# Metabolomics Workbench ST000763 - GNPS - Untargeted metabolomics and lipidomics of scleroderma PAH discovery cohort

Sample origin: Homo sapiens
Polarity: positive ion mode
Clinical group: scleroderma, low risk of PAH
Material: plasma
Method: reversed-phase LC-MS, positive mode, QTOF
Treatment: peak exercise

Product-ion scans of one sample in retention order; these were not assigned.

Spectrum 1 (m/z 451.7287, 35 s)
- 50-100%: 395.0993 435.1732
- 15-50%: 165.0257 165.0384
- 4-15%: 117.0151

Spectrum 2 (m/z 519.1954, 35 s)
- 50-100%: 437.1906
- 15-50%: 519.1886
- 0-4%: 102.1276

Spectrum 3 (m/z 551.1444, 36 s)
- 50-100%: 453.1656
- 4-15%: 551.1408

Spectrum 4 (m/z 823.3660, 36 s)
- 50-100%: 437.1921
- 15-50%: 409.1608 823.3577
- 4-15%: 453.1693

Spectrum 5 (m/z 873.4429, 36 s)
- 50-100%: 456.1615 457.1682 458.1686 459.1786 459.2414
- 15-50%: 415.2107 416.2153 441.2009 442.2092 453.1674 455.1699 459.2697 873.4402
- 4-15%: 119.0872 432.2427 433.2385 437.1936 438.1992 439.1959 455.2006 458.2344 459.2104

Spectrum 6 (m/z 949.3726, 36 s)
- 50-100%: 453.1645
- 15-50%: 535.1647 949.3710
- 4-15%: 475.1490 867.3722 889.3419
- 0-4%: 437.1929

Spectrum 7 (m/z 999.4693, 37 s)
- 50-100%: 299.1382 585.2665
- 15-50%: 999.4719
- 4-15%: 453.1706

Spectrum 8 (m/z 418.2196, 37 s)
- 50-100%: 418.2195
- 15-50%: 119.0858 120.0886
- 4-15%: 121.0920 135.0804
- 0-4%: 88.1153 91.0544 107.0855 117.0709 119.0478 122.0942 133.0637 136.0845 137.0855 236.1543 249.1116 267.1245 284.1485 383.2207 400.2154 401.1923 401.2098

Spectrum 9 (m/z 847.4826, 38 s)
- 50-100%: 415.2095 416.2140
- 15-50%: 119.0856 432.2361 433.2407
- 4-15%: 120.0889 135.0804 281.1383 282.1416 295.1173
- 0-4%: 296.1200 397.2005 398.2035

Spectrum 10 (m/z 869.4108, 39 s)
- 50-100%: 453.1663 454.1700 455.1673

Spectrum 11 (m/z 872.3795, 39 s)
- 50-100%: 455.1673 456.1686 457.1711 872.3770
- 15-50%: 454.1695 458.1731
- 4-15%: 415.2080 432.2398 441.2074 453.1663
- 0-4%: 119.0851 437.1917 438.2014 458.2271 458.2471

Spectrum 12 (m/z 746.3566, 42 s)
- 50-100%: 415.2086
- 15-50%: 432.2361
- 4-15%: 119.0861 281.1368 746.3514
- 0-4%: 135.0805 315.1274 332.1461 453.1615 454.1706

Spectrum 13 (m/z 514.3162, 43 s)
- 50-100%: 514.3136
- 15-50%: 100.1132 415.2103
- 4-15%: 119.0858
- 0-4%: 55.0575 83.0867 135.0797 207.0652 281.1380 295.1159 303.1214 321.1295 397.1976 454.1603 512.6766

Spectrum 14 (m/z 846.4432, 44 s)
- 50-100%: 415.2095
- 15-50%: 432.2360
- 4-15%: 119.0859 135.0808 281.1383 397.2008 846.4366
- 0-4%: 295.1175

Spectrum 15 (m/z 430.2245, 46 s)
- 50-100%: 133.0653 263.1271 279.1228 413.1945 430.2249
- 15-50%: 151.0757 395.1841
- 4-15%: 111.0453 119.0855 133.1017
- 0-4%: 83.0509 105.0703 107.0865 120.0906 129.0555 134.1059 135.0813 199.1128 245.1194 349.3106 370.1853 395.3212

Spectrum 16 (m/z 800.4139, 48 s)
- 50-100%: 369.1819 415.2101
- 15-50%: 386.2079 432.2368 800.4106
- 4-15%: 119.0858 281.1371 313.1194
- 0-4%: 135.0803 397.1989

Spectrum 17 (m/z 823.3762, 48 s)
- 50-100%: 437.1926 823.3759
- 15-50%: 409.1728
- 4-15%: 408.1830 438.1987 439.1976 453.1659 454.1717 455.1683
- 0-4%: 407.1815

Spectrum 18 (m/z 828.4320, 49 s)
- 50-100%: 397.1997 414.2270
- 15-50%: 263.1271 415.2102 828.4258
- 4-15%: 119.0855 432.2362
- 0-4%: 437.1916 438.1949 460.2664

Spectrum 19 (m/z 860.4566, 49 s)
- 50-100%: 429.2250 446.2526
- 15-50%: 415.2116 860.4512
- 4-15%: 119.0853 432.2393
- 0-4%: 133.1006 281.1374 295.1564 453.1729 454.1703

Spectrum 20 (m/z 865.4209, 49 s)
- 50-100%: 451.2076 453.1665
- 15-50%: 437.1915 451.1484
- 0-4%: 433.1789 434.1784

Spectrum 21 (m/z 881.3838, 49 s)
- 50-100%: 467.1808
- 15-50%: 881.3836
- 4-15%: 453.1666

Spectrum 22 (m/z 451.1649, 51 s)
- 50-100%: 451.1646
- 15-50%: 331.1311 395.1012
- 4-15%: 175.0145 377.0920 387.1943 433.1530 434.1811
- 0-4%: 117.0101 119.0863 120.0900 135.0230 147.0202 165.0312 231.0784 275.0685 313.1181 321.0288 339.0378 347.0784 391.1618 398.3268

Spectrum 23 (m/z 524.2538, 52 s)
- 50-100%: 451.1633
- 15-50%: 395.1005 524.2536
- 4-15%: 331.1307 377.0904 387.1917 433.1527 507.2251

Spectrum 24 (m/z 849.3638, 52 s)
- 50-100%: 435.1599
- 15-50%: 437.1924 849.3723
- 4-15%: 416.2108 417.2165 453.1664
- 0-4%: 415.2110 418.2248 433.2372

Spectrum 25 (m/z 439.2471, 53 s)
- 50-100%: 119.0868 261.1130 439.2467
- 15-50%: 133.0643
- 4-15%: 111.0453 229.1248 263.1265 304.1239 305.1303 305.1707 375.3250 385.3130 421.3312 422.3397
- 0-4%: 113.0613 117.0735 239.1472 277.1056

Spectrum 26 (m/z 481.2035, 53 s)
- 50-100%: 421.2194
- 15-50%: 421.1661 425.1083 464.3328
- 4-15%: 153.0768 195.0432 287.1473 369.0637 410.3082 420.1874 421.1311 445.3236 446.3279 463.2018
- 0-4%: 157.0957 203.1066 245.0917 339.2444 401.2736 428.3175 439.2106 446.3666

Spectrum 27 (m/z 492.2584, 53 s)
- 50-100%: 88.1138 363.1708 475.2950
- 15-50%: 102.1308 184.0723 307.1091 419.2303 419.2466 475.2196
- 4-15%: 59.0636 86.1011 104.1143 119.0856 251.0413 303.0878 383.0175 411.0962 456.3486 457.2476 474.2919 475.1781 475.3313

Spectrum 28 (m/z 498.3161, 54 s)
- 50-100%: 498.3151
- 15-50%: 102.1291
- 4-15%: 100.1120 438.2015
- 0-4%: 60.0847 83.0881 101.1085 119.0886 239.1472 283.1740 372.9747 399.2191 425.1056 445.3290 463.3382 463.3573 481.1763 481.3608 481.3947

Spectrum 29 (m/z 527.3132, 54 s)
- 50-100%: 471.1313
- 15-50%: 453.1664 454.1723
- 4-15%: 380.0978 421.2122 435.1662 474.3641 492.3690 492.3889 510.2505 510.3947
- 0-4%: 59.0647 112.8976 113.0654 119.0829 133.0979 379.0974 397.1331 428.3477 454.1891 459.1403 483.1614

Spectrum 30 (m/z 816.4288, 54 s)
- 50-100%: 251.1285 415.2137
- 15-50%: 385.1997 402.2254 432.2426 816.4272
- 4-15%: 119.0880 133.0651 135.0821 263.1277 281.1360 420.1881 439.2475 474.2871
- 0-4%: 261.1190 281.1482 413.8952 417.2228 419.1708 437.1942 457.2616 457.2804
